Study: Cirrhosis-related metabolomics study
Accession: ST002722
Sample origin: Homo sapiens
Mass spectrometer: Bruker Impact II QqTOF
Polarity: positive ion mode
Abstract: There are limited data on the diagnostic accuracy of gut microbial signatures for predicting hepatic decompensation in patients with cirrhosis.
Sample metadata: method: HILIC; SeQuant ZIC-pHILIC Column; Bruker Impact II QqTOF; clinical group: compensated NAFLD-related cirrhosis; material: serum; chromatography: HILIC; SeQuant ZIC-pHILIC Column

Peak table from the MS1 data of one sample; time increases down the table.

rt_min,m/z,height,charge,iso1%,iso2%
5.55,877.614,1.5e3,-,-,-
5.60,570.362,1.8e3,-,-,-
5.60,1001.697,1.4e3,-,-,-
5.65,1004.702,1.9e3,-,-,-
5.65,987.646,1.2e3,-,-,-
5.65,184.079,9.4e2,-,-,-
5.65,509.351,8.1e2,-,-,-
5.65,195.129,4.0e2,-,-,-
5.70,584.346,2.3e3,-,-,-
5.70,961.662,2.3e3,1,70,-
5.70,496.221,1.7e3,-,-,-
5.70,586.364,1.5e3,-,-,-
5.70,502.303,1.2e3,-,-,-
5.70,478.336,1.1e3,-,-,-
5.70,542.333,9.1e2,-,-,-
5.70,104.111,8.9e2,-,-,-
5.70,960.648,7.8e2,-,-,-
5.70,534.328,6.6e2,-,-,-
5.75,478.301,2.1e3,1,33,-
5.75,206.087,1.0e3,-,-,-
5.75,905.579,7.9e2,-,-,-
5.75,500.285,7.8e2,-,-,-
5.80,954.596,2.4e3,1,59,-
5.80,956.609,2.0e3,-,-,-
5.80,601.345,1.2e3,1,52,-
5.80,337.283,7.1e2,-,-,-
5.80,155.016,6.9e2,-,-,-
5.80,892.574,5.7e2,-,-,-
5.80,551.396,4.5e2,-,-,-
5.85,958.623,1.6e3,-,-,-
5.85,646.427,1.4e3,-,-,-
5.85,470.322,1.1e3,-,-,-
5.85,588.382,1.0e3,-,-,-
5.85,337.281,9.1e2,-,-,-
5.85,978.600,7.0e2,-,-,-
5.85,616.360,5.9e2,-,-,-
5.85,846.520,5.4e2,-,-,-
5.85,496.049,5.3e2,-,-,-
5.85,395.254,4.9e2,-,-,-
5.89,904.578,1.3e3,-,-,-
5.89,212.108,1.3e3,-,-,-
5.89,585.350,1.0e3,-,-,-
5.89,167.061,9.4e2,-,-,-
5.89,103.116,8.4e2,-,-,-
5.89,418.253,7.5e2,-,-,-
5.89,79.079,7.5e2,-,-,-
5.89,125.076,7.1e2,-,-,-
5.89,583.335,6.7e2,-,-,-
5.89,592.331,5.0e2,-,-,-
5.89,774.576,5.0e2,-,-,-
5.94,313.281,1.8e3,1,27,-
5.94,610.365,1.4e3,1,55,-
5.94,980.608,6.2e2,-,-,-
5.94,878.560,5.5e2,-,-,-
5.94,420.266,5.3e2,-,-,-
5.99,548.378,1.9e3,-,-,-
5.99,456.315,1.1e3,-,-,-
5.99,699.458,9.5e2,-,-,-
5.99,391.234,7.9e2,-,-,-
5.99,609.401,4.5e2,-,-,-
6.04,626.364,1.7e3,-,-,-
6.04,121.127,1.3e3,-,-,-
6.09,453.289,1.6e3,-,-,-
6.09,514.276,1.1e3,-,-,-
6.09,497.248,9.6e2,-,-,-
6.09,685.438,9.0e2,-,-,-
6.09,615.383,8.5e2,-,-,-
6.09,845.512,7.8e2,-,-,-
6.09,433.240,5.0e2,-,-,-
6.09,697.434,5.0e2,-,-,-
6.09,810.519,4.5e2,-,-,-
6.14,429.289,1.6e3,-,-,-
6.14,554.401,1.6e3,-,-,-
6.14,538.394,5.8e2,-,-,-
6.18,453.286,1.7e3,-,-,-
6.18,114.060,1.7e3,-,-,-
6.18,132.071,1.5e3,-,-,-
6.18,426.271,9.6e2,-,-,-
6.18,609.407,5.5e2,-,-,-
6.18,233.146,5.4e2,-,-,-
6.18,796.507,4.2e2,-,-,-
6.23,421.276,1.1e3,-,-,-
6.23,1004.724,6.9e2,-,-,-
6.23,827.551,4.8e2,-,-,-
6.28,409.243,1.1e3,-,-,-
6.28,418.250,1.1e3,-,-,-
6.28,844.523,1.0e3,-,-,-
6.28,441.248,7.9e2,-,-,-
6.28,412.217,6.6e2,-,-,-
6.28,483.258,5.7e2,-,-,-
6.31,676.554,8.5e2,-,-,-
6.31,157.091,7.5e2,-,-,-
6.31,347.171,4.8e2,-,-,-
6.35,151.067,1.3e3,-,-,-
6.35,810.612,6.0e2,-,-,-
6.35,410.239,5.3e2,-,-,-
6.35,155.980,5.2e2,-,-,-
6.35,433.245,4.8e2,-,-,-
6.39,461.275,1.1e3,-,-,-
6.39,955.595,1.0e3,-,-,-
6.39,689.567,8.1e2,-,-,-
6.43,412.262,1.5e3,-,-,-
6.43,419.263,1.5e3,-,-,-
6.43,251.207,1.0e3,-,-,-
6.43,478.339,7.2e2,-,-,-
6.43,496.503,6.7e2,-,-,-
6.43,141.070,5.8e2,-,-,-
6.43,495.285,4.5e2,-,-,-
6.48,550.391,1.1e3,-,-,-
6.48,496.198,8.2e2,-,-,-
6.48,516.834,7.7e2,-,-,-
6.48,175.102,5.8e2,-,-,-
6.48,812.621,4.5e2,-,-,-
6.53,641.376,1.7e3,-,-,-
6.53,477.288,9.7e2,-,-,-
6.53,215.134,9.6e2,-,-,-
6.53,783.583,8.9e2,-,-,-
6.53,233.197,7.7e2,-,-,-
6.53,496.517,6.4e2,-,-,-
6.53,573.374,5.8e2,-,-,-
6.57,394.251,1.7e3,-,-,-
6.57,508.348,1.2e3,-,-,-
6.57,208.139,9.0e2,-,-,-
6.57,206.123,9.0e2,-,-,-
6.57,438.280,8.9e2,-,-,-
6.57,500.356,7.7e2,-,-,-
6.57,810.617,7.5e2,-,-,-
6.62,509.388,1.7e3,-,-,-
6.62,228.202,1.3e3,-,-,-
6.62,509.831,1.2e3,-,-,-
6.62,194.124,1.0e3,-,-,-
6.62,560.348,7.9e2,-,-,-
6.62,496.101,5.4e2,-,-,-
6.62,788.618,4.3e2,-,-,-
6.62,549.373,4.2e2,-,-,-
6.67,197.123,8.6e2,-,-,-
6.67,421.281,8.0e2,-,-,-
6.67,426.268,7.9e2,-,-,-
6.67,511.401,6.1e2,-,-,-
6.67,743.445,6.0e2,-,-,-
6.67,158.086,5.7e2,-,-,-
6.67,680.494,5.7e2,-,-,-
6.67,149.086,4.6e2,-,-,-
6.69,436.262,1.5e3,-,-,-
6.69,144.071,1.2e3,-,-,-
6.69,644.394,1.2e3,1,51,-
6.69,628.395,7.8e2,-,-,-
6.69,628.905,5.9e2,-,-,-
6.69,315.239,5.7e2,-,-,-
6.69,632.372,5.4e2,-,-,-
6.69,636.407,4.7e2,-,-,-
6.74,246.213,1.8e3,-,-,-
6.74,572.373,1.4e3,2,65,-
6.74,492.152,1.3e3,-,-,-
6.74,627.907,1.1e3,2,75,-
6.74,565.364,1.0e3,2,113,-
6.74,683.432,6.3e2,-,-,-
6.74,416.221,6.3e2,-,-,-
6.74,808.598,5.8e2,-,-,-
6.74,311.207,5.5e2,-,-,-
6.74,798.575,4.8e2,-,-,-
6.74,571.864,4.5e2,-,-,-
6.79,128.075,2.2e3,-,-,-
6.79,660.402,1.4e3,-,-,-
6.79,519.336,1.3e3,-,-,-
6.79,683.944,8.8e2,-,-,-
6.79,785.587,7.0e2,-,-,-
6.79,125.076,6.9e2,-,-,-
6.79,636.419,5.5e2,-,-,-
6.79,552.413,3.9e2,-,-,-
6.84,186.118,1.7e3,-,-,-
6.84,659.383,1.5e3,-,-,-
6.84,202.150,1.1e3,-,-,-
6.84,144.107,9.0e2,-,-,-
6.84,620.897,7.8e2,-,-,-
6.84,684.945,7.4e2,-,-,-
6.84,155.015,4.9e2,-,-,-
6.84,812.630,4.6e2,-,-,-
6.84,524.306,4.5e2,-,-,-
6.88,496.257,9.1e2,-,-,-
6.88,629.407,8.0e2,-,-,-
6.88,641.902,6.6e2,-,-,-
6.88,650.414,6.4e2,-,-,-
6.88,977.689,5.4e2,-,-,-
6.88,731.604,5.3e2,-,-,-
6.88,676.436,5.2e2,-,-,-
6.93,162.082,9.1e2,-,-,-
6.93,296.124,9.0e2,-,-,-
6.93,115.042,8.2e2,-,-,-
6.93,538.834,8.0e2,-,-,-
6.93,168.074,6.4e2,-,-,-
6.93,132.107,5.8e2,-,-,-
6.93,756.497,5.5e2,-,-,-
6.97,114.060,1.6e3,-,-,-
6.97,132.071,1.1e3,-,-,-
6.97,594.369,8.8e2,-,-,-
6.97,180.108,8.8e2,-,-,-
6.97,729.599,7.3e2,-,-,-
6.97,740.485,5.4e2,-,-,-
6.97,483.298,5.0e2,-,-,-
7.01,510.399,1.5e3,-,-,-
7.01,550.395,6.0e2,-,-,-
7.01,133.054,5.5e2,-,-,-
7.05,989.662,6.1e2,-,-,-
7.05,116.075,5.9e2,-,-,-
7.05,420.266,3.8e2,-,-,-
7.10,121.033,6.4e2,-,-,-
7.13,519.291,1.7e3,-,-,-
7.13,115.055,1.6e3,-,-,-
7.13,469.276,1.0e3,-,-,-
7.13,684.385,7.0e2,-,-,-
7.13,391.231,5.0e2,-,-,-
7.14,907.601,9.0e2,-,-,-
7.14,686.395,8.5e2,-,-,-
7.14,521.306,8.1e2,-,-,-
7.18,247.099,7.5e2,-,-,-
7.18,499.320,9.9e2,-,-,-
7.18,137.032,8.5e2,-,-,-
7.18,609.403,5.1e2,-,-,-
7.23,932.599,1.1e3,-,-,-
7.23,380.263,5.9e2,-,-,-
7.24,707.436,8.2e2,-,-,-
7.29,199.088,1.8e3,-,-,-
7.29,181.078,1.4e3,-,-,-
7.29,160.139,1.4e3,-,-,-
7.29,313.282,8.4e2,-,-,-
7.29,125.075,6.7e2,-,-,-
7.34,433.242,3.7e2,-,-,-
7.38,231.104,1.3e3,-,-,-
7.38,439.290,7.0e2,-,-,-
7.38,76.043,4.7e2,-,-,-
7.43,349.185,1.5e3,-,-,-
7.43,118.055,9.8e2,-,-,-
7.43,337.282,6.1e2,-,-,-
7.43,663.411,4.4e2,-,-,-
7.52,518.331,2.4e3,1,26,-
7.52,568.343,9.4e2,-,-,-
7.52,783.584,7.7e2,-,-,-
7.52,456.315,7.4e2,-,-,-
7.52,426.268,7.0e2,-,-,-
7.52,678.440,5.4e2,-,-,-
7.58,436.262,1.0e3,-,-,-
7.58,527.384,8.3e2,-,-,-
7.58,228.202,7.5e2,-,-,-
7.58,380.266,6.5e2,-,-,-
7.58,506.368,5.4e2,-,-,-
7.62,142.092,2.3e3,-,-,-
7.62,258.115,1.7e3,-,-,-
7.62,753.454,1.1e3,-,-,-
7.62,190.088,1.1e3,-,-,-
7.62,833.531,6.8e2,2,72,-
7.62,808.597,6.4e2,-,-,-
7.62,233.197,5.4e2,-,-,-
7.62,845.520,4.9e2,-,-,-
7.67,540.301,2.1e3,1,37,-
7.67,510.400,1.6e3,-,-,-
7.67,281.081,1.3e3,-,-,-
7.67,148.065,1.2e3,-,-,-
7.67,564.302,9.8e2,-,-,-
7.67,787.615,8.6e2,-,-,-
7.67,102.060,6.9e2,-,-,-
7.67,806.582,6.8e2,-,-,-
7.67,566.318,6.5e2,-,-,-
7.67,131.123,6.2e2,-,-,-
7.67,795.181,4.9e2,-,-,-
7.72,784.593,2.0e3,-,-,-
7.72,147.082,1.6e3,-,-,-
7.72,112.044,1.2e3,-,-,-
7.72,251.207,7.5e2,-,-,-
7.72,168.074,7.5e2,-,-,-
7.72,116.075,7.4e2,-,-,-
7.72,810.607,6.5e2,-,-,-
7.72,777.704,5.7e2,-,-,-
7.72,455.302,4.5e2,-,-,-
7.77,282.107,1.4e3,-,-,-
7.77,129.070,1.2e3,-,-,-
7.82,172.103,1.9e3,-,-,-
7.82,500.288,6.0e2,-,-,-
7.82,438.277,5.4e2,-,-,-
7.87,328.147,2.1e3,1,26,-
7.87,454.250,8.6e2,-,-,-
7.87,316.121,7.8e2,-,-,-
7.87,461.272,7.4e2,-,-,-
7.91,478.299,9.4e2,-,-,-
7.96,201.118,7.0e2,-,-,-
7.96,421.277,6.2e2,-,-,-
8.01,855.345,1.4e3,1,52,-
8.01,409.248,5.4e2,-,-,-
8.01,477.287,4.7e2,-,-,-
8.06,597.323,2.3e3,1,35,-
8.06,621.324,1.9e3,1,45,-
8.06,623.338,1.4e3,-,-,-
8.06,159.082,9.6e2,-,-,-
8.06,454.250,8.6e2,-,-,-
8.11,351.147,1.1e3,-,-,-
8.11,141.071,7.5e2,-,-,-
8.15,613.426,2.3e3,-,-,-
8.15,641.459,7.9e2,-,-,-
8.15,455.303,4.4e2,-,-,-
8.18,176.145,2.0e3,-,-,-
8.18,165.081,1.4e3,-,-,-
8.18,140.074,1.2e3,-,-,-
8.23,128.076,1.0e3,-,-,-
8.23,186.118,9.1e2,-,-,-
8.28,209.062,2.3e3,-,-,-
8.28,160.102,5.9e2,-,-,-
8.32,387.195,1.3e3,-,-,-
8.32,72.084,1.1e3,-,-,-
8.32,241.088,8.1e2,-,-,-
8.32,145.037,6.6e2,-,-,-
8.32,162.064,4.5e2,-,-,-
8.42,784.586,1.3e3,-,-,-
8.42,297.155,6.3e2,-,-,-
8.43,103.055,7.8e2,-,-,-
8.43,482.330,6.0e2,-,-,-
8.43,460.260,5.4e2,-,-,-
8.46,311.207,5.8e2,-,-,-
8.46,409.244,4.5e2,-,-,-
8.47,132.071,5.6e2,-,-,-
8.47,100.044,5.1e2,-,-,-
8.49,478.300,6.2e2,-,-,-
8.56,295.137,1.9e3,-,-,-
8.56,105.034,6.6e2,-,-,-
8.59,303.197,2.0e3,-,-,-
8.59,228.203,8.3e2,-,-,-
8.64,148.102,2.2e3,-,-,-
8.64,158.123,1.1e3,-,-,-
8.64,102.060,4.1e2,-,-,-
8.67,114.133,8.6e2,-,-,-
8.67,294.161,8.3e2,-,-,-
8.67,196.103,7.0e2,-,-,-
8.67,201.118,6.4e2,-,-,-
8.67,102.096,6.3e2,-,-,-
8.70,153.081,1.6e3,-,-,-
8.70,88.026,1.4e3,-,-,-
8.70,281.120,1.4e3,-,-,-
8.70,160.139,1.1e3,-,-,-
8.85,315.238,6.3e2,-,-,-
8.90,576.337,2.5e3,-,-,-
8.90,148.081,2.0e3,-,-,-
8.90,146.122,1.3e3,-,-,-
8.90,188.074,1.3e3,-,-,-
8.90,602.353,1.2e3,-,-,-
8.90,244.100,9.5e2,-,-,-
8.90,105.049,7.0e2,-,-,-
8.90,762.606,6.5e2,-,-,-
8.96,93.074,1.0e3,-,-,-
8.96,338.143,6.9e2,-,-,-
8.96,280.147,5.9e2,-,-,-
9.00,548.293,5.1e2,-,-,-
9.05,550.322,2.3e3,-,-,-
9.05,574.320,1.4e3,-,-,-
9.05,552.336,1.2e3,-,-,-
9.05,423.194,1.0e3,-,-,-
9.05,234.082,7.8e2,-,-,-
9.10,155.016,1.7e3,-,-,-
9.20,813.629,6.3e2,-,-,-
9.20,510.402,6.2e2,-,-,-
9.20,483.371,5.4e2,-,-,-
9.20,480.355,4.4e2,-,-,-
9.25,136.048,2.2e3,-,-,-
9.25,566.357,2.2e3,1,33,-
9.25,484.193,2.1e3,-,-,-
9.25,829.889,1.0e3,2,102,-
9.25,534.209,1.0e3,-,-,-
9.25,181.077,8.5e2,-,-,-
9.25,590.354,7.9e2,-,-,-
9.25,734.582,5.8e2,-,-,-
9.25,757.629,5.7e2,-,-,-
9.30,132.071,2.1e3,-,-,-
9.30,84.085,1.7e3,-,-,-
9.30,217.103,1.5e3,-,-,-
9.30,166.059,1.4e3,-,-,-
9.30,688.272,8.7e2,-,-,-
9.30,154.089,7.6e2,-,-,-
9.35,133.066,1.8e3,-,-,-
9.35,806.581,1.3e3,1,50,-
9.35,729.600,1.2e3,1,60,-
9.35,731.612,1.2e3,-,-,-
9.35,568.367,1.2e3,-,-,-
9.35,689.568,1.2e3,-,-,-
9.35,702.569,1.1e3,-,-,-
9.35,812.624,1.0e3,-,-,-
9.35,808.594,1.0e3,1,56,-
9.40,675.552,2.2e3,1,41,-
9.40,114.060,2.1e3,-,-,-
9.40,225.098,1.9e3,-,-,-
9.40,94.070,1.8e3,-,-,-
9.40,810.610,1.6e3,1,64,-
9.40,785.664,1.0e3,-,-,-
9.40,811.675,9.8e2,-,-,-
9.40,813.684,6.1e2,-,-,-
9.45,294.162,1.1e3,-,-,-
9.50,160.102,1.2e3,-,-,-
9.55,144.107,2.5e3,-,-,-
9.55,91.044,5.6e2,-,-,-
9.68,411.257,5.3e2,-,-,-
9.69,86.064,4.9e2,-,-,-
9.72,136.054,9.7e2,-,-,-
9.73,83.065,1.6e3,-,-,-
